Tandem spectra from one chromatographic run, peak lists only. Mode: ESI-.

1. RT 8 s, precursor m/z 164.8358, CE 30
strong (>30%): 164.8358
medium (5-30%): 147.0447
weak (<5%): 61.9884 120.0463

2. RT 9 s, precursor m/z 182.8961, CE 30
strong (>30%): 94.9169 138.9067
medium (5-30%): 44.1104 44.3770 46.6678 48.2242 139.0749 177.6242

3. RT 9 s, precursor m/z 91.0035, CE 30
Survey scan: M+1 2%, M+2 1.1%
strong (>30%): 44.9981

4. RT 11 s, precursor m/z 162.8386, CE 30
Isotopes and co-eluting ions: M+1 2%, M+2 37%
strong (>30%): 162.8387
weak (<5%): 44.9980 59.0139 59.9484 91.0549 119.0498

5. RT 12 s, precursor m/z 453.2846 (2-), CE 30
strong (>30%): 407.2788
medium (5-30%): 217.8600 263.8657
weak (<5%): 235.8712

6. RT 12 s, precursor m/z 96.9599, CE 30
strong (>30%): 96.9600
medium (5-30%): 78.9589
weak (<5%): 41.9422

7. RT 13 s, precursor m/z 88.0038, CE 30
strong (>30%): 43.0189 60.9930 88.0040
medium (5-30%): 44.0142 59.0138

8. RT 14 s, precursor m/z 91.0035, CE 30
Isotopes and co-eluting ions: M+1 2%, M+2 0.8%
strong (>30%): 44.9981

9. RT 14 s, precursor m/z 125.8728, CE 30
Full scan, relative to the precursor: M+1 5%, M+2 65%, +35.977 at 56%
strong (>30%): 125.8730
medium (5-30%): 41.0145 41.9984
weak (<5%): 52.9477

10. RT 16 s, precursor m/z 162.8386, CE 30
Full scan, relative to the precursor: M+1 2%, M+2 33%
strong (>30%): 162.8387
weak (<5%): 44.9981 59.0137 73.0295 74.0327 74.9538 85.0295 91.0552 119.0501

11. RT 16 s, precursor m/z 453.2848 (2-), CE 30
strong (>30%): 407.2789
medium (5-30%): 217.8603 263.8655
weak (<5%): 235.8708

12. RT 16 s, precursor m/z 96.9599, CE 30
strong (>30%): 96.9601
medium (5-30%): 78.9590
weak (<5%): 69.0339

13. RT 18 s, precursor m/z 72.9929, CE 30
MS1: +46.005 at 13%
strong (>30%): 72.9930
medium (5-30%): 44.9981

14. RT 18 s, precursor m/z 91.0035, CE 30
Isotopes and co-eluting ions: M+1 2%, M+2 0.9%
strong (>30%): 44.9981

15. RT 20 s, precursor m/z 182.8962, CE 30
strong (>30%): 94.9169 138.9062
medium (5-30%): 62.8106 84.2100 90.6997 102.4866

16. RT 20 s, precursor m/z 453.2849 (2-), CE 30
strong (>30%): 407.2790
medium (5-30%): 217.8598 263.8658

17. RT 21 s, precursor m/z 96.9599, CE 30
strong (>30%): 96.9600
medium (5-30%): 78.9588
weak (<5%): 73.9948

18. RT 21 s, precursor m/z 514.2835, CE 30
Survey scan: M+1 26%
strong (>30%): 514.2826
weak (<5%): 84.0847 133.0571 136.9060

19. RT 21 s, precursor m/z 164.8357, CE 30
strong (>30%): 164.8359
medium (5-30%): 147.0448
weak (<5%): 120.9141 121.0654 140.1761

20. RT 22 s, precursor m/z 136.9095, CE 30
strong (>30%): 92.9198
medium (5-30%): 93.0346
weak (<5%): 136.9093

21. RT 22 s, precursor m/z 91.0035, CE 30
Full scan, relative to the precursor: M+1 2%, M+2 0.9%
strong (>30%): 44.9981

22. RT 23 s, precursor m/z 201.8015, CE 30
strong (>30%): 164.8355 201.8018
medium (5-30%): 59.0139 64.9265 70.8818 131.0605 139.1118 157.1269 166.8329

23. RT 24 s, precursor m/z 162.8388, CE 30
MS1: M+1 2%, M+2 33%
strong (>30%): 162.8388
weak (<5%): 59.0137 91.0551 119.0511 161.1082

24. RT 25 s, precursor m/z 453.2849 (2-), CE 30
strong (>30%): 407.2791
medium (5-30%): 217.8605 263.8655

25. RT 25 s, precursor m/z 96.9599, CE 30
strong (>30%): 96.9600
medium (5-30%): 78.9589

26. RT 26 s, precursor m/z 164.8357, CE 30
strong (>30%): 164.8358
medium (5-30%): 147.0444
weak (<5%): 44.0645 97.0236

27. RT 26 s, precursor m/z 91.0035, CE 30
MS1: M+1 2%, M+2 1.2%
strong (>30%): 44.9981

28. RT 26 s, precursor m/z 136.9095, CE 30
strong (>30%): 92.9198
medium (5-30%): 93.0344
weak (<5%): 90.9046

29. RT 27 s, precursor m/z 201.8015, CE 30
strong (>30%): 164.8358 201.8015
medium (5-30%): 144.9425 166.8331

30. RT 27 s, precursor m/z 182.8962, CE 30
strong (>30%): 94.9167 138.9064
medium (5-30%): 42.1661 43.6673 49.2351 50.7391 130.9202 158.7919

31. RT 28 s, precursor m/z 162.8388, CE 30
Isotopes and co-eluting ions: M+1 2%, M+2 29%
strong (>30%): 162.8388
weak (<5%): 59.0138 73.0294 91.0550 119.0500

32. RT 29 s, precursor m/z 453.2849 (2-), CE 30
strong (>30%): 407.2787
medium (5-30%): 217.8600 263.8664

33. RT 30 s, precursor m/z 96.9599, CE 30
strong (>30%): 96.9600
medium (5-30%): 78.9588

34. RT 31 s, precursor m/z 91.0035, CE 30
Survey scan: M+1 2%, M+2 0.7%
strong (>30%): 44.9981

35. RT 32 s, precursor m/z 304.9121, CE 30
strong (>30%): 158.9781 174.9556
medium (5-30%): 130.9833 146.9384 146.9610
weak (<5%): 114.9885 248.9204

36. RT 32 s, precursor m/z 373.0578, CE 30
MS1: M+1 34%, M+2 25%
strong (>30%): 158.9781 259.0779
medium (5-30%): 114.9885 130.9833 231.0833

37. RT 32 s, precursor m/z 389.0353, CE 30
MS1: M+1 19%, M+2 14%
strong (>30%): 158.9781 174.9557 259.0779 275.0555
medium (5-30%): 130.9835 146.9610 159.9794 160.9754 231.0831 272.9585 274.9564
weak (<5%): 114.9888

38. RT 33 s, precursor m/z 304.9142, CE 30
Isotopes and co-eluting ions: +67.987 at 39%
strong (>30%): 174.9556
medium (5-30%): 130.9833 146.9387 146.9607 158.9781

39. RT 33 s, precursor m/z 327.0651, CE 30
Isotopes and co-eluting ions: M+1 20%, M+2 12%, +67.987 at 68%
strong (>30%): 231.0831 259.0780
medium (5-30%): 146.9383 158.9782
weak (<5%): 174.9557

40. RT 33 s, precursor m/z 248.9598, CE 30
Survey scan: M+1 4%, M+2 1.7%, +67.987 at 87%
strong (>30%): 112.9853

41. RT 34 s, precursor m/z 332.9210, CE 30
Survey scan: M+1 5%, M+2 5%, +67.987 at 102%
strong (>30%): 112.9853

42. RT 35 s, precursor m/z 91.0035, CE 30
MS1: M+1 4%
strong (>30%): 44.9981

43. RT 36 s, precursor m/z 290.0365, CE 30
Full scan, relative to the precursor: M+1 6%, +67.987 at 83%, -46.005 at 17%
strong (>30%): 154.0118 154.0618 221.9991
medium (5-30%): 176.0438 222.0436

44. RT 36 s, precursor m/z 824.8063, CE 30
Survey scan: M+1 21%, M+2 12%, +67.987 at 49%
strong (>30%): 112.9854 172.0225 180.9727 248.9598
medium (5-30%): 104.0351 124.0071 154.0625 191.9947 213.0498 213.0852 221.9989 231.0589 240.0099 244.0315 251.0320 271.0039 289.9860 312.0194 316.9471 349.0212 368.9958 371.0042

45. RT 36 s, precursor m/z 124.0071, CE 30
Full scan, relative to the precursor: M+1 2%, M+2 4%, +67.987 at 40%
strong (>30%): 124.0068
medium (5-30%): 79.9572

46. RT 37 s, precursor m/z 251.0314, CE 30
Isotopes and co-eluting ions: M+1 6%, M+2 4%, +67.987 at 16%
strong (>30%): 124.0071
medium (5-30%): 104.0351 126.0026

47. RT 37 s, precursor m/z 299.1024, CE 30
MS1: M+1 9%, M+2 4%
strong (>30%): 124.0071

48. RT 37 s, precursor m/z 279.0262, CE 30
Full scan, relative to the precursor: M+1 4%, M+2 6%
strong (>30%): 132.0299
medium (5-30%): 124.0071
weak (<5%): 88.0402

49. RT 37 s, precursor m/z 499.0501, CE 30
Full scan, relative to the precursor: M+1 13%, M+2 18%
strong (>30%): 124.0071
medium (5-30%): 249.0215

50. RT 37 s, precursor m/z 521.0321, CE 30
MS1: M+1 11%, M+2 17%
strong (>30%): 124.0071 271.0031

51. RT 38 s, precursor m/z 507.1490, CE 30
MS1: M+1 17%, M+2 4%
strong (>30%): 124.0070

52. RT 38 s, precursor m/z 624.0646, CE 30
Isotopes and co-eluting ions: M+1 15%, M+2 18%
strong (>30%): 124.0071 249.0214
medium (5-30%): 271.0034

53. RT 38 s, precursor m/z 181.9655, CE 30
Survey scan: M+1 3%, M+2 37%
strong (>30%): 124.0071

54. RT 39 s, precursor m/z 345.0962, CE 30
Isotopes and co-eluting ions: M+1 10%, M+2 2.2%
strong (>30%): 124.0070

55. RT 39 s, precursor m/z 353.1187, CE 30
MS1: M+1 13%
strong (>30%): 132.0299
medium (5-30%): 124.0071
weak (<5%): 88.0402 221.9502

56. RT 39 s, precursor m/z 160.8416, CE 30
strong (>30%): 160.8417
weak (<5%): 59.0137 71.0139 73.0294 85.0294 89.0241 100.0402 113.0244 131.0343 131.0461

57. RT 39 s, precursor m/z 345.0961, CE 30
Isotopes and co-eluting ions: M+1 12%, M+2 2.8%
strong (>30%): 124.0071 124.9912 199.9689
medium (5-30%): 80.9650 87.0086 125.0097 136.0071

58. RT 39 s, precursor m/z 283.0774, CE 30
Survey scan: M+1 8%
strong (>30%): 61.9882

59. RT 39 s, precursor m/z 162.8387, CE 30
strong (>30%): 162.8387
weak (<5%): 103.0036

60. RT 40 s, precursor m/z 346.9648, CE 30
strong (>30%): 124.0071 124.9912 199.9687
medium (5-30%): 80.9650 125.0100 126.0027 136.0070

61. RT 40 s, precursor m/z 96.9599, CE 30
strong (>30%): 96.9599
weak (<5%): 96.9222

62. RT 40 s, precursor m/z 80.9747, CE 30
strong (>30%): 44.9981 80.9741
medium (5-30%): 77.9200

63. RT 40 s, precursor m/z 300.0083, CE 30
strong (>30%): 96.9599 198.9913 282.0282
medium (5-30%): 78.9187 138.9704
weak (<5%): 124.0071

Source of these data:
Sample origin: Mus musculus
Instrument: Thermo Orbitrap Exploris 120
Dose: 12 mg/kg
Time: 8 weeks
Extract: 80% methanol-water
Material: ileal contents
Treatment: sodium fluoride (gavage)
Strain: C57BL/6J
Title: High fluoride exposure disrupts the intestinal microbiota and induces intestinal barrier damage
